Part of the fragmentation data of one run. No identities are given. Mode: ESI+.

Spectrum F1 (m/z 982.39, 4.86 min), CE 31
948.53=1000, 947.39=683, 962.99=587, 968.38=460, 939.27=394, 864.42=234, 957.46=139, 858.52=119, 891.32=116, 959.90=109,
724.28=96, 963.84=83, 955.76=82, 779.26=74, 882.33=71, 737.53=66, 713.09=62, 861.03=62

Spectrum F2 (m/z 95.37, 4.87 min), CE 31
67.13=1000, 63.14=849, 81.19=378, 95.24=119

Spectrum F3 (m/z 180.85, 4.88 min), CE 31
134.15=1000, 133.08=653, 135.12=203, 148.91=112, 163.18=109, 162.04=61, 161.00=31, 152.12=23

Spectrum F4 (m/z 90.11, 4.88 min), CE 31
61.93=1000, 72.15=909, 60.82=148, 73.13=61, 90.10=53, 58.19=34, 57.29=26

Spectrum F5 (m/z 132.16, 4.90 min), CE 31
86.12=1000

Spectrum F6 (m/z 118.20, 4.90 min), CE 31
72.10=1000

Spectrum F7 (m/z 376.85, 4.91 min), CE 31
345.09=1000, 362.79=403, 344.20=222, 361.81=172, 359.31=168, 358.48=76, 209.12=59, 233.10=45, 331.21=44, 320.79=39,
333.42=34, 360.38=33, 376.97=31, 343.45=27, 251.25=23, 279.43=20

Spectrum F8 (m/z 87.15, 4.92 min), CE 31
69.09=1000, 55.17=139, 57.09=22

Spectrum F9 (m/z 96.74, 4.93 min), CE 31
69.22=1000, 79.19=813, 55.14=642, 68.34=118

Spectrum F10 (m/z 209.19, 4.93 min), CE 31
194.14=1000, 209.17=681, 195.19=131, 167.07=27

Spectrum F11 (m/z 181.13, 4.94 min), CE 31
134.12=1000, 133.14=681, 135.09=264, 163.06=72, 149.00=62, 162.06=53, 132.27=37, 161.10=26, 110.18=24, 136.16=22

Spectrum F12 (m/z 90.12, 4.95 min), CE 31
61.99=1000, 72.07=896, 60.79=227, 90.15=51, 57.14=37, 73.15=33, 58.12=24

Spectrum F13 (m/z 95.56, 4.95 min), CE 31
67.19=1000, 68.28=158, 78.09=94, 80.87=88, 95.26=47, 77.08=43

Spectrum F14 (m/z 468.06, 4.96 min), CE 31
449.19=1000, 450.29=901, 434.91=556, 393.21=546, 458.74=531, 423.19=335, 439.40=307, 425.10=281, 407.18=268, 451.35=239,
452.41=227, 394.11=216, 383.27=214, 421.10=205, 431.24=197, 408.06=188, 429.34=185, 326.47=185

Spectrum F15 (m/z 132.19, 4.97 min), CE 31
86.15=1000, 89.05=26

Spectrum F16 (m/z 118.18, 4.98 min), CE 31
72.11=1000

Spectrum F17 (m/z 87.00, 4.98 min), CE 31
69.09=1000, 55.14=407, 57.08=32

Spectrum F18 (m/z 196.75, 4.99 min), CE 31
179.09=1000, 163.99=518, 151.13=318, 178.01=244, 165.02=171, 154.06=132, 167.07=114, 137.23=110, 153.07=105, 150.07=84,
169.12=82, 141.18=78, 168.17=78, 152.23=74, 161.24=59, 123.13=54, 109.15=49, 95.17=46

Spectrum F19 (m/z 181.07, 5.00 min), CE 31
134.13=1000, 133.18=604, 135.12=217, 148.95=91, 163.12=80, 162.05=49, 132.04=36, 161.06=23

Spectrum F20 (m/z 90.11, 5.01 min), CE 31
72.03=1000, 62.05=763, 61.38=203, 60.52=95, 90.18=39, 59.68=23

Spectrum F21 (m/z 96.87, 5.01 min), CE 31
79.17=1000, 69.16=713, 55.14=617, 67.10=59, 70.20=37, 97.13=35, 80.00=30

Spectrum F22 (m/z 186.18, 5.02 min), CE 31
167.08=1000, 110.17=758, 169.05=397, 168.23=333, 153.08=305, 130.16=260, 157.12=172, 149.13=154, 154.11=146, 116.24=133,
139.07=133, 123.22=130, 140.16=123, 143.04=118, 142.09=112, 126.06=109, 102.23=97, 111.07=92

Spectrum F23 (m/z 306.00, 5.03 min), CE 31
288.88=1000, 216.84=66, 145.21=66, 271.13=45, 144.59=26

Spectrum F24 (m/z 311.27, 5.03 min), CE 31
293.19=1000, 311.36=514, 279.04=289, 278.35=231, 264.33=202, 167.12=181, 237.13=179, 292.48=169, 219.13=168, 177.03=163,
223.09=143, 185.09=131, 265.28=117, 294.28=115, 267.16=108, 253.17=108, 235.96=95, 247.35=94

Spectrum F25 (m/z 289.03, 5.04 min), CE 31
270.23=1000, 271.15=408, 145.05=187, 243.11=115, 257.05=114, 144.19=112, 118.13=104, 226.04=63, 242.23=62, 256.14=59,
272.02=53, 245.15=49, 216.30=47, 261.13=41, 246.23=39, 253.13=33, 225.10=30, 217.13=29

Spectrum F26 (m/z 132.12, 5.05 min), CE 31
86.09=1000, 89.06=35

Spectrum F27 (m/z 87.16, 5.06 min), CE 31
69.08=1000, 55.08=897, 57.14=89

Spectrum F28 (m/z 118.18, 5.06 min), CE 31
72.11=1000

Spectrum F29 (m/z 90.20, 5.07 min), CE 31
72.05=1000, 61.45=839, 62.15=502, 73.17=94, 90.08=67, 58.12=31, 59.12=26

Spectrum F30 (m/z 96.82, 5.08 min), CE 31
69.18=1000, 55.24=495, 79.09=400, 97.16=112, 78.03=44, 67.14=32

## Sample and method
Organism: Rattus norvegicus
Acquired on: Thermo Q Exactive Orbitrap
Method: positive mode, reversed phase C18-PFP
Material: brain tissue
This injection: chromatography: Reversed phase; ACE Excel 2 C18-PFP (100 x 2.1mm, 2um)
Study: Cocaine administration and withdrawal
